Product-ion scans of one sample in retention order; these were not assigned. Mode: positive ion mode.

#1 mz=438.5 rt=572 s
438.5/1000;
438.5/151;
438.2/163;
438.2/151;
436.3/180;
397.2/147;
394.5/224;
380.4/176;
371.2/204;
354.0/163;
340.6/143;
322.9/151;
271.3/192;
267.3/188;
267.1/155;
266.3/171;
191.6/147;
172.4/184

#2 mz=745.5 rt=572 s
745.5/563;
741.5/395;
709.4/1000;
704.5/639;
617.5/706;
516.2/546;
494.6/471;
405.3/412;
398.9/386;
376.4/420;
271.0/378;
227.0/412;
184.1/882;
179.1/370;
164.0/437;
164.0/521;
163.1/378;
54.3/420

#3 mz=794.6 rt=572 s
794.6/109;
792.6/101;
791.6/113;
790.5/95;
737.5/188;
731.5/125;
510.5/99;
452.5/119;
442.3/113;
377.3/105;
191.2/93;
187.1/95;
186.1/93;
185.1/273;
184.1/1000;
184.0/89;
159.0/101;
79.9/95

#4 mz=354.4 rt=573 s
354.4/848;
321.9/333;
294.4/314;
285.3/771;
284.3/1000;
269.3/352;
266.3/390;
241.1/343;
240.9/552;
222.9/762;
222.2/390;
183.4/305;
131.1/362;
109.2/390;
105.1/467;
104.1/409;
98.0/381;
63.3/295

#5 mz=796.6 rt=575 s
796.6/231;
794.6/160;
739.5/224;
738.5/389;
737.5/829;
649.5/153;
637.5/194;
522.6/153;
409.3/113;
348.9/120;
335.3/192;
267.2/118;
251.2/120;
212.2/157;
185.1/201;
184.1/1000;
86.6/120;
81.1/123

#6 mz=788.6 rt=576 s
788.6/428;
788.5/589;
732.5/275;
730.5/349;
730.5/319;
729.5/384;
729.5/445;
629.5/231;
608.8/236;
607.5/210;
605.5/275;
517.2/271;
455.3/210;
452.5/214;
448.9/214;
362.9/253;
184.1/1000;
49.7/218

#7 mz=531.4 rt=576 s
531.4/1000;
529.4/156;
529.4/204;
529.3/173;
499.3/211;
430.7/177;
387.3/122;
366.8/150;
350.3/153;
300.9/146;
265.3/122;
257.3/153;
240.9/150;
194.0/122;
177.1/122;
141.1/146;
123.0/129;
121.0/122

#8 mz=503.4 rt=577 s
503.3/1000;
501.4/181;
500.4/291;
500.3/170;
484.3/223;
483.3/158;
471.3/174;
347.2/162;
344.9/193;
322.9/302;
306.9/181;
306.2/193;
301.9/185;
300.9/219;
256.9/170;
241.0/241;
236.6/158;
111.1/181

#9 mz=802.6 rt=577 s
802.6/1000;
782.5/565;
745.5/461;
744.4/469;
743.5/713;
717.0/400;
646.7/409;
619.8/383;
619.5/557;
603.3/426;
497.4/635;
487.2/383;
436.3/435;
420.9/461;
368.3/487;
266.0/417;
185.1/452;
147.0/705

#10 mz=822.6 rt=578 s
822.6/243;
822.5/315;
763.6/325;
752.6/204;
751.5/209;
641.9/199;
639.5/189;
606.7/194;
602.8/194;
585.2/189;
534.8/214;
498.4/199;
497.4/252;
466.9/257;
442.2/209;
184.1/1000;
159.0/214;
147.0/248

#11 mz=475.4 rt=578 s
475.3/385;
207.2/607;
181.1/378;
179.1/570;
172.1/1000;
163.2/645;
163.1/393;
138.1/355;
137.1/378;
137.1/378;
135.0/378;
128.2/378;
123.1/459;
119.1/437;
110.1/393;
109.1/719;
107.1/385;
95.1/378

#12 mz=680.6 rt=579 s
680.7/279;
680.6/412;
678.6/448;
640.5/291;
638.4/800;
562.8/388;
558.5/394;
541.5/424;
540.5/570;
540.5/1000;
524.8/309;
514.8/303;
355.2/406;
311.2/279;
271.0/382;
269.2/321;
164.0/545;
121.0/291

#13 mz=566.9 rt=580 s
566.6/170;
564.9/124;
564.4/108;
564.2/111;
563.4/124;
532.3/111;
498.4/247;
497.4/405;
496.3/113;
398.8/129;
390.9/142;
363.9/155;
301.9/108;
282.3/129;
241.3/108;
227.0/1000;
219.2/108;
159.0/642

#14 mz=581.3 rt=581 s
581.2/1000;
569.9/67;
490.8/57;
449.2/50;
443.3/116;
365.8/53;
330.9/52;
319.1/46;
308.9/47;
257.1/51;
255.3/71;
254.3/84;
243.1/49;
227.0/57;
223.0/47;
156.9/49;
95.1/53;
51.4/51

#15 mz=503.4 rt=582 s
503.5/221;
503.4/211;
503.3/1000;
501.4/271;
500.4/221;
471.3/236;
422.8/216;
393.9/221;
364.9/231;
341.6/216;
331.9/271;
301.1/226;
271.3/241;
256.9/226;
241.9/231;
137.0/236;
123.0/241;
109.1/256

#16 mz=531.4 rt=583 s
531.4/307;
531.4/1000;
499.4/281;
463.2/180;
457.2/189;
422.1/206;
402.9/197;
380.9/215;
354.2/180;
342.3/202;
329.9/189;
322.3/189;
306.2/180;
240.9/237;
226.9/211;
182.1/202;
159.0/228;
105.0/219

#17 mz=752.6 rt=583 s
711.4/476;
710.4/545;
709.4/534;
572.5/513;
555.5/376;
554.5/1000;
536.5/857;
394.3/556;
376.3/556;
340.3/402;
280.3/693;
275.2/778;
274.2/407;
263.2/376;
257.2/825;
245.2/460;
179.2/476;
159.0/339

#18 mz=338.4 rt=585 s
338.3/1000;
338.2/140;
338.1/140;
321.3/197;
308.3/161;
295.2/228;
257.1/264;
134.0/254;
132.0/207;
93.1/280

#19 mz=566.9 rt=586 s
548.6/179;
511.2/155;
510.6/149;
486.4/159;
483.8/162;
482.8/162;
363.4/159;
345.7/142;
324.9/142;
307.1/145;
300.9/142;
294.9/169;
282.3/206;
282.3/243;
263.3/162;
227.0/1000;
159.0/676;
126.0/142

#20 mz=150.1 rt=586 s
150.4/97;
139.1/345;
135.7/124;
135.1/566;
134.1/1000;
133.9/195;
133.1/469;
133.1/310;
132.1/425;
125.1/345;
121.1/310;
120.1/434;
120.1/743;
118.1/416;
108.9/248;
108.1/310;
107.1/442;
72.3/195

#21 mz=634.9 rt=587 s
631.5/125;
614.6/116;
606.4/119;
546.5/131;
460.8/131;
452.3/116;
392.9/119;
377.9/113;
350.8/125;
320.8/128;
240.9/148;
228.0/166;
226.9/1000;
211.1/157;
193.1/125;
161.1/154;
159.0/264;
136.5/131

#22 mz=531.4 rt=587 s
531.5/106;
531.4/1000;
529.6/328;
529.4/172;
515.9/109;
499.4/164;
459.3/164;
391.5/109;
384.9/121;
330.3/126;
329.3/181;
284.3/126;
247.2/152;
242.2/135;
227.0/106;
203.2/126;
201.1/152;
123.0/138

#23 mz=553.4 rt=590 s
553.4/193;
553.3/197;
551.8/184;
551.6/310;
550.6/540;
550.2/184;
498.3/490;
497.3/1000;
484.1/172;
483.3/213;
441.2/239;
423.2/188;
385.2/230;
324.9/184;
323.9/226;
252.2/201;
226.9/197;
172.1/184

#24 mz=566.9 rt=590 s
549.5/98;
467.5/88;
466.5/94;
390.8/145;
380.2/90;
348.9/94;
339.8/94;
312.3/90;
296.3/90;
276.3/94;
258.2/85;
251.1/98;
228.0/154;
227.0/173;
227.0/1000;
202.1/122;
159.0/453;
151.1/94

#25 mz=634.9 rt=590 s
615.3/97;
598.4/121;
587.4/121;
565.1/97;
467.5/103;
462.3/125;
362.9/123;
242.9/103;
229.6/94;
227.9/94;
227.0/1000;
226.7/110;
212.5/99;
159.0/119;
159.0/270;
134.6/112;
122.5/101;
54.1/99

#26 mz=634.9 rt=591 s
507.3/175;
503.2/165;
467.5/148;
466.5/151;
451.9/161;
412.8/158;
398.9/189;
362.9/165;
330.9/155;
292.1/168;
228.0/192;
227.0/1000;
226.6/144;
206.2/158;
159.1/155;
159.0/337;
117.1/151;
48.1/155

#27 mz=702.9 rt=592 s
585.5/222;
585.2/217;
559.5/222;
539.7/213;
522.0/222;
490.3/235;
466.5/561;
462.8/222;
430.9/240;
362.9/312;
300.0/271;
295.0/285;
264.5/357;
255.2/253;
227.0/1000;
185.0/217;
165.0/235;
68.2/217

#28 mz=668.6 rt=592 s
668.7/256;
668.6/1000;
665.5/263;
560.8/340;
554.8/256;
535.4/346;
413.3/353;
334.3/282;
308.9/744;
297.2/333;
283.3/301;
264.2/391;
263.1/308;
262.9/250;
227.0/391;
195.2/359;
159.0/263;
145.0/244

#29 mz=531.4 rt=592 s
531.4/1000;
528.5/170;
528.4/184;
499.4/215;
398.4/166;
382.0/197;
347.9/161;
329.2/161;
328.8/152;
325.2/175;
309.7/175;
266.0/152;
227.0/197;
181.2/170;
161.3/179;
159.0/417;
152.0/238;
95.1/229

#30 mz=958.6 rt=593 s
858.7/249;
824.6/378;
823.7/324;
823.6/324;
823.6/341;
822.6/1000;
820.8/238;
807.7/222;
796.6/227;
764.5/443;
764.5/265;
763.5/492;
748.2/297;
709.8/238;
701.4/292;
688.8/232;
498.9/211;
304.3/297

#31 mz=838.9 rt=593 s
774.5/409;
773.5/417;
717.7/504;
704.5/426;
703.5/426;
648.8/383;
546.8/443;
485.3/409;
468.5/574;
468.3/409;
467.5/383;
431.9/356;
430.9/1000;
388.5/435;
362.9/574;
359.2/391;
189.1/417;
159.0/365

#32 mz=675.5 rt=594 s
675.4/381;
675.4/1000;
540.5/156;
533.5/294;
532.5/232;
515.5/166;
515.5/177;
466.5/221;
331.0/170;
306.3/156;
276.3/214;
266.0/156;
264.9/166;
227.0/208;
198.0/208;
175.2/163;
165.2/221;
129.0/159

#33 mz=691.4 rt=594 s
691.4/443;
691.4/1000;
687.5/313;
631.5/588;
630.5/351;
559.8/321;
554.5/397;
497.3/466;
466.5/443;
447.3/313;
397.2/336;
362.9/458;
353.9/321;
352.9/321;
346.1/382;
325.3/359;
226.9/595;
164.0/473

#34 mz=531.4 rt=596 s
531.5/256;
531.4/1000;
529.4/268;
501.3/232;
473.3/238;
465.4/238;
463.4/292;
444.3/232;
345.2/268;
338.9/280;
327.2/238;
247.2/238;
222.9/262;
218.9/232;
193.0/262;
159.0/232;
135.0/238;
123.1/298

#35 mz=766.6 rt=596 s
766.6/208;
596.8/189;
596.3/197;
595.3/205;
570.8/189;
570.7/197;
478.8/178;
466.5/363;
430.9/266;
377.3/174;
362.9/475;
294.9/174;
288.9/201;
259.0/212;
227.0/668;
184.1/1000;
159.0/340;
69.3/201

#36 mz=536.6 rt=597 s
536.6/1000;
536.3/184;
534.6/184;
502.3/242;
469.3/155;
467.4/181;
451.3/177;
367.1/162;
340.9/155;
298.9/162;
293.1/166;
270.3/191;
257.3/170;
227.0/206;
198.0/162;
159.0/159;
61.2/206;
54.9/181

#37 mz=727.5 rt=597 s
724.5/294;
685.4/338;
649.7/302;
618.8/323;
617.8/294;
610.8/309;
549.9/375;
524.2/323;
467.5/287;
466.6/302;
458.8/316;
362.3/669;
344.7/287;
287.2/338;
227.0/1000;
223.6/368;
159.0/375;
149.1/346

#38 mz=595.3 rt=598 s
595.4/71;
595.3/1000;
595.1/41;
594.9/36;
573.7/36;
531.5/36;
527.3/40;
521.4/35;
425.3/36;
421.9/35;
417.9/41;
358.1/38;
355.9/35;
263.2/36;
235.1/35;
159.0/35;
123.9/35;
121.1/41

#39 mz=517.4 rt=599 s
517.5/285;
517.4/1000;
499.4/280;
485.3/349;
434.3/210;
391.2/333;
385.2/269;
383.2/215;
382.8/323;
381.3/280;
378.3/226;
361.8/220;
338.8/237;
242.9/231;
227.0/237;
218.2/263;
159.0/296;
55.7/242

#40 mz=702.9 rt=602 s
699.5/92;
693.0/86;
666.9/102;
569.4/82;
540.2/90;
466.5/139;
431.0/110;
363.9/76;
362.9/335;
336.3/84;
329.3/88;
294.9/76;
277.9/110;
227.0/88;
227.0/1000;
201.1/84;
159.0/100;
124.4/76

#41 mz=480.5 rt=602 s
480.5/1000;
480.4/79;
480.3/66;
478.6/66;
478.5/94;
477.7/79;
475.2/58;
451.2/61;
361.1/60;
312.9/85;
312.4/75;
296.7/73;
252.9/63;
240.9/79;
237.0/61;
230.9/103;
169.9/66;
82.2/60

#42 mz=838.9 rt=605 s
788.5/217;
773.5/277;
719.0/217;
682.7/221;
670.9/226;
658.7/230;
648.8/272;
585.8/253;
498.9/355;
432.9/230;
430.9/1000;
398.9/272;
362.9/576;
362.1/258;
361.2/240;
294.9/244;
184.1/230;
149.2/207

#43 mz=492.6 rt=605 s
492.5/1000;
492.3/107;
490.5/189;
490.3/154;
489.2/100;
428.3/138;
382.9/107;
380.8/112;
366.9/98;
358.2/114;
342.8/126;
270.3/105;
262.9/133;
242.9/112;
242.3/124;
240.9/145;
186.1/133;
116.1/114

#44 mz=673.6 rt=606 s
670.0/397;
642.4/388;
617.4/471;
615.4/355;
573.9/512;
573.3/355;
539.3/364;
533.5/496;
532.5/827;
532.5/1000;
514.5/455;
431.3/380;
430.9/364;
322.2/380;
309.1/372;
271.2/364;
227.0/703;
175.1/364

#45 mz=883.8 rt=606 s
883.8/1000;
879.7/357;
821.7/326;
816.6/465;
784.7/442;
747.5/341;
733.2/333;
725.7/450;
683.7/318;
627.5/333;
600.8/341;
502.5/566;
404.4/341;
389.2/318;
227.0/496;
225.0/357;
159.0/504;
156.7/527

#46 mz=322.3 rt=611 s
322.4/50;
322.3/1000;
298.5/50;
276.8/61;
267.2/42;
243.2/43;
238.1/62;
226.2/42;
208.5/55;
187.1/45;
167.0/54;
142.9/48;
141.1/56;
140.1/68;
132.1/43;
110.1/58;
95.0/63;
93.7/40

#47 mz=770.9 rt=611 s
643.5/230;
639.3/235;
587.1/209;
534.9/224;
501.8/250;
436.9/224;
430.9/612;
362.9/571;
294.9/281;
293.2/204;
266.0/224;
233.0/235;
229.0/260;
227.0/1000;
185.1/204;
184.1/388;
135.1/230;
91.9/240

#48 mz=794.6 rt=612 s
794.7/262;
727.5/217;
639.8/229;
618.8/242;
535.3/213;
527.8/292;
467.1/171;
430.9/167;
401.9/188;
356.2/179;
317.1/192;
294.9/171;
237.1/200;
228.0/179;
227.0/342;
184.1/292;
184.1/1000;
159.0/221

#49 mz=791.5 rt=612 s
729.5/244;
729.5/332;
699.4/224;
639.8/215;
622.8/283;
621.8/298;
579.8/215;
542.8/268;
527.3/249;
519.3/249;
491.2/259;
390.9/273;
362.9/259;
308.2/224;
227.0/273;
223.1/234;
185.1/210;
184.1/1000

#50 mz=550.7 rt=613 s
550.6/1000;
548.6/227;
548.3/198;
529.4/186;
518.3/170;
516.5/170;
510.4/166;
438.8/170;
433.3/182;
383.7/202;
381.3/247;
366.9/219;
334.4/202;
313.2/223;
298.9/235;
285.2/202;
282.2/190;
227.0/373

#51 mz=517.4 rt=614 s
517.4/1000;
517.4/685;
515.4/272;
515.0/218;
485.3/202;
452.2/214;
451.3/167;
451.2/167;
382.8/280;
335.3/202;
261.1/183;
243.9/187;
235.2/152;
226.9/358;
159.0/191;
141.0/152;
136.1/202;
108.0/160

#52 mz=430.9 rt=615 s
431.2/243;
431.2/582;
429.3/857;
311.3/365;
311.3/243;
300.9/360;
296.1/254;
283.3/254;
230.0/254;
226.9/598;
207.1/243;
165.1/270;
159.0/344;
159.0/1000;
135.1/228;
91.0/259;
84.2/243;
59.4/228

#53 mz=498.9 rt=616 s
499.3/115;
497.4/113;
496.8/100;
496.6/105;
300.3/132;
227.9/120;
227.0/319;
225.2/105;
193.1/127;
186.3/127;
159.0/1000;
143.4/177;
120.5/105;
116.0/103;
106.2/100;
104.3/135;
77.3/100;
60.4/115

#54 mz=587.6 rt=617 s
587.6/1000;
587.4/298;
585.3/224;
584.5/228;
432.3/206;
430.9/197;
420.4/193;
390.9/268;
387.3/246;
385.3/193;
385.2/232;
315.2/193;
314.0/206;
308.9/197;
248.9/211;
222.2/215;
155.1/197;
108.1/237

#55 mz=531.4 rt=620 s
531.4/1000;
529.8/172;
506.3/164;
399.9/172;
383.8/164;
381.7/164;
360.0/168;
346.9/175;
327.2/190;
303.3/172;
280.1/164;
278.2/230;
277.1/172;
262.2/168;
240.9/190;
180.0/182;
169.0/161;
159.0/387

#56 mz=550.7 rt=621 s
550.6/1000;
548.6/135;
533.3/138;
518.3/152;
491.2/124;
476.4/272;
448.8/138;
438.8/166;
332.2/166;
330.9/128;
313.2/155;
298.9/131;
280.1/128;
257.3/183;
253.1/131;
230.9/166;
146.3/169;
135.0/135

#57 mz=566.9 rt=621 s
566.6/198;
564.6/102;
549.7/109;
406.3/107;
390.9/169;
344.9/109;
327.4/132;
324.4/137;
322.9/191;
310.3/164;
282.3/308;
282.3/125;
229.0/130;
227.0/1000;
159.0/686;
147.0/123;
114.1/107;
77.2/100

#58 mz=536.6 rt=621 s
536.6/1000;
536.4/62;
534.6/96;
533.4/57;
533.2/61;
483.8/57;
478.1/73;
367.1/62;
298.9/63;
285.3/58;
284.3/99;
270.3/91;
266.0/152;
257.3/76;
256.3/161;
253.0/77;
242.6/67;
198.0/72

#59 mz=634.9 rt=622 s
599.4/91;
442.2/112;
390.9/82;
362.9/113;
324.9/82;
306.9/84;
294.9/139;
231.3/79;
228.0/203;
227.0/128;
227.0/1000;
226.8/90;
186.4/93;
159.0/294;
138.9/79;
135.1/80;
94.7/119;
87.8/104

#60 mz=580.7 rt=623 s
492.5/806;
472.8/406;
466.9/288;
440.3/306;
411.2/276;
382.8/276;
380.4/288;
352.9/306;
313.9/535;
308.9/306;
299.2/282;
284.4/276;
283.3/559;
282.3/835;
268.3/294;
254.3/1000;
242.9/335;
176.0/300

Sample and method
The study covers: Acropora yongei, Pocillopora damicornis, Bryopsis, Halimeda
Instrument: maXis
Study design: Laboratory experiment in which the coral Acropora yongei was placed in direct and indirect interaction with two algae species, another coral species, and cold temperature. The design tests how these interactions alter coral and algal metabolite profiles.
Method: maXis instrument
Dataset: coral-algae laboratory interaction experiments
Tags: coral, algae
